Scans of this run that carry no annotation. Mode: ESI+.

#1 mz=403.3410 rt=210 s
strong (>30%): 284.2951
medium (5-30%): 149.0225 150.0261 393.2927 151.0277 284.3289 385.3311 168.0355 281.1691 209.0790
weak (<5%): 169.0364 284.2354 167.0347 192.0721 393.3597 163.1468 210.0825 193.0753 150.0468 191.0670 280.1671 211.0819 228.1996 239.1512 316.9477 386.3443 286.8984 285.2823 284.1575 348.3180 149.1366

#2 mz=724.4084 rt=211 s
strong (>30%): 436.3402 391.2836 149.0225
medium (5-30%): 167.0334 284.2933 279.1576 385.3311 88.1123 209.0802 191.0681
weak (<5%): 284.3345 403.3479 393.2901 261.1465 403.2958 436.3963 403.1924 281.1661 722.1489 637.3352 437.4002

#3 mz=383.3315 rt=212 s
strong (>30%): 279.0934 383.3309 149.0223 219.0559 195.0164
medium (5-30%): 195.0544 177.0425 237.0630 237.1029 219.0877 279.1620 177.0051 279.2287 191.0687
weak (<5%): 279.2028 261.1046 191.0874 237.0271 173.0493 247.2405 135.1165 130.9315 200.0596 123.1175 341.0052 185.1521 59.0696 159.0336 158.0101 261.1173 261.1556 260.0779 205.0828 200.9393 177.0942 133.0777

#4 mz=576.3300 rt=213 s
strong (>30%): 149.0232 391.2830 119.0846 531.2725
medium (5-30%): 576.3234 279.1573 209.0802 492.4043 167.0333 133.0627 191.0700 475.2977 397.1960 363.1659 279.1024 383.3262
weak (<5%): 263.1281 397.2216 307.1158 251.0461 243.1039 363.1737 559.4523 559.5090 419.2229 492.3332 181.0518 135.0784 235.1455 314.3549 192.0724 411.1777 263.1212 383.3581 117.0720 207.0643

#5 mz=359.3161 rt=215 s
strong (>30%): 341.3038 342.0992 267.2684
medium (5-30%): 57.0751 163.0812 128.9536 314.1500 83.0877 298.9453 285.2782 151.1543 150.0260 249.2609 59.0637 193.2009 165.0711
weak (<5%): 71.0874 85.1071 175.1492 153.0765 137.1304 342.3020 275.1556 173.1257 147.0780 142.9634 137.1478 123.1168 91.0545

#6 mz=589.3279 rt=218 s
strong (>30%): 310.3096
medium (5-30%): 589.3271 59.0618 293.2817 310.3447 275.2714
weak (<5%): 293.1729 198.1815 149.1329 293.1997 310.2703 223.2124 268.2977 237.1062 310.1387 293.2587 177.1629 195.1694 309.3352 163.1462 119.0838

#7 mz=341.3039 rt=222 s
strong (>30%): 341.3077
medium (5-30%): 57.0352 71.0902 320.1937 57.0710 320.2947
weak (<5%): 95.0846

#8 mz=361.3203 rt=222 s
strong (>30%): 341.3025
medium (5-30%): 320.2865 341.0939 163.0767
weak (<5%): 149.1306

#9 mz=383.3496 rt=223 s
strong (>30%): 365.3236
medium (5-30%): 341.3026
weak (<5%): 320.2946 365.1339 341.1644 341.0945 145.0990 291.2921 347.3127 109.1009 351.3433

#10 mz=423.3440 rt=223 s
strong (>30%): 365.3233 383.3283 383.3038
medium (5-30%): 423.3425 341.3058
weak (<5%): 320.2964 341.0963 365.2359 157.0994 240.1706 347.3211 365.1426

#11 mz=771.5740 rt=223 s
strong (>30%): 413.2661
medium (5-30%): 365.3232 383.3187 771.5736 423.3436
weak (<5%): 381.2963 341.3066 301.1402 753.5190

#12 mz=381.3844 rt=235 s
strong (>30%): 358.3051 336.3244 310.3098 319.3015
medium (5-30%): 381.3845 301.2858 358.3702 341.0888 336.3505
weak (<5%): 358.2267 135.1183 235.2120 149.1309 235.2394 203.1730 145.1016 137.0955 221.2188 156.1359 151.1450 142.1273 292.9877 274.9784 212.1992 341.1091 310.3341

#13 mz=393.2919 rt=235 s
strong (>30%): 381.2953 358.3080 336.3249 149.0231
medium (5-30%): 150.0266 319.3028 310.3091 381.3828 151.0290 393.2908 341.0935 358.3315
weak (<5%): 169.0370 168.0373 57.0713 167.0318 71.0866 358.1992 357.1704 219.2114 280.1655 161.1335 301.2865 358.3803 198.1848 72.0938 221.1873 210.1799 113.1307 388.8056 381.3406 147.1189 319.2808 238.2187 59.0658 220.9953

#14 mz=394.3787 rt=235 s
strong (>30%): 381.2968 358.3079 59.0623 149.0235 150.0258 336.3266
medium (5-30%): 151.0276 319.2967 310.3104 301.2896 168.0382 341.0938 192.0763 167.0359 169.0404 394.3773 358.3589
weak (<5%): 195.1210 381.3896 310.3495 301.1830 71.0885 381.3783 240.2353 133.0832 235.2080 209.0806 177.0640 358.2026 152.0295 311.1722 137.1327 133.1003 122.0298

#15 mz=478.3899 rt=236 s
strong (>30%): 88.1129 413.2643
medium (5-30%): 478.3888 449.3352
weak (<5%): 301.1415 381.2969 358.3084 436.1758 88.0763 393.3012 431.2763

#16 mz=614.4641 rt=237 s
strong (>30%): 413.2658 478.3877
medium (5-30%): 614.4591 449.3387 177.0901 301.1412 381.2971
weak (<5%): 358.3070 133.0658 393.2890 311.2938 478.4873 478.2188 478.1893 411.9863 460.3687 319.3014 597.3932

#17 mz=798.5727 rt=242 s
strong (>30%): 780.5524 391.2839 798.5641
medium (5-30%): 184.0728 430.3872 149.0229 279.1585
weak (<5%): 167.0330 297.2780 430.2414 261.1489

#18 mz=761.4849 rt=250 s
strong (>30%): 761.4825 219.1738
medium (5-30%): 744.4572
weak (<5%): 179.1061 743.5388 184.0724 688.3939 436.3421 701.3992 632.3273 203.1418

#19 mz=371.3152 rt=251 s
strong (>30%): 326.3401 147.0631
medium (5-30%): 371.3141 59.0623 129.0546 111.0465 55.0596 71.0864 241.1745 57.0723
weak (<5%): 101.0562 259.1820 259.1939 171.1097 256.2879 312.3240 326.2911 311.2960

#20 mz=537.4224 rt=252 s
strong (>30%): 326.3419 537.4199 371.3134 59.0630
medium (5-30%): 147.0638 259.1881 371.3359 353.2733 59.0705 326.0048 371.1491 256.2667 371.3610 301.2361 371.1233 371.2375 146.1493
weak (<5%): 326.2822 288.1094 285.0083 268.2652 241.1663 239.0913 193.0843 299.0503 283.0448 241.1821 483.4777 177.0850 355.2178 151.0764 147.1637 327.0194 258.2162 241.1756 231.1836

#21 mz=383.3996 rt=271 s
strong (>30%): 338.3413 340.3480 383.3990
medium (5-30%): 321.3164 323.3221 303.3057
weak (<5%): 305.3129 225.2065 296.3306 163.1462 322.3249 191.1777 149.1323 135.1158 198.1827 175.1121 226.2186 268.2616 227.2155 247.2399 282.2752 159.1174 219.2104 265.2532 340.2318 254.2481 214.2029 121.1040

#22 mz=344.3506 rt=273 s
strong (>30%): 339.3449 344.3496
medium (5-30%): 322.3188 304.3067
weak (<5%): 321.3152 338.2702 327.0786 227.2215

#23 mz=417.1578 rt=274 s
strong (>30%): 338.3401
medium (5-30%): 321.3129 417.1585 303.3010
weak (<5%): 339.3406 335.1736 344.3472 163.1491 215.1406 226.2138 147.1152 411.4331 321.3379 296.3287 219.2098 361.0927 240.2309 149.1302

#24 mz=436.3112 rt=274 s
strong (>30%): 338.3405 149.0226
medium (5-30%): 391.2830 417.1547 436.3061 321.3138 394.2983 303.3035 167.0340 344.3495
weak (<5%): 279.1550 411.3731 121.0268 376.2906 254.2446 233.2354 261.1547 392.2860 339.3433 71.0869 361.0945 337.2639 335.1781 296.3315 361.1130 425.4385 412.2990 296.1857 279.1040 419.1550 417.1867 318.2822

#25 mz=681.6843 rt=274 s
strong (>30%): 344.3497 621.3079
medium (5-30%): 681.6823 509.1826 338.3409 565.2456 638.3363
weak (<5%): 436.3397 391.2812 335.1756 453.1219 279.1132 394.2995 436.3079 271.2051 223.0507 417.1554 343.3492 321.3147 303.3024 619.3243 149.0216

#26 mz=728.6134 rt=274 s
strong (>30%): 344.3498 621.3074
medium (5-30%): 391.2843 681.6813 149.0224 509.1808 565.2480 638.3331
weak (<5%): 338.3413 167.0328 279.1583 436.3431 453.1199 681.3690 394.2953 343.3512 436.3071 335.1755 223.0539 279.1150

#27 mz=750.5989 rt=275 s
strong (>30%): 413.2656 344.3498 621.3071 391.2830
medium (5-30%): 750.5964 681.6812 149.0229 509.1900 565.2433 638.3327 167.0341
weak (<5%): 338.3437 279.1591 360.3254 301.1443 681.3630 453.1262 569.2390 436.3374 621.3546 436.3087 411.9733 343.3506

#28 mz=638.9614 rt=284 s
strong (>30%): 622.3104 621.3076 566.2496 509.1834 510.1873
medium (5-30%): 565.2467 453.1217 454.1257 279.1142 335.1766 223.0514 336.1805
weak (<5%): 271.2049 280.1176 272.2087 623.9401 397.0590 215.1421 224.0546 620.3226 433.1526 623.5725 241.0618 297.1243 398.0615

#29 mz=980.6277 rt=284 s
strong (>30%): 708.4136 643.2911 980.6245
weak (<5%): 621.3104 360.3213

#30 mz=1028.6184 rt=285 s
strong (>30%): 621.3090 643.2910 638.3351
medium (5-30%): 980.6219 708.4125 1028.6124 565.2458
weak (<5%): 509.1843 391.2836 681.3616 335.1752

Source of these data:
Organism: Homo sapiens
Material: plasma
Project: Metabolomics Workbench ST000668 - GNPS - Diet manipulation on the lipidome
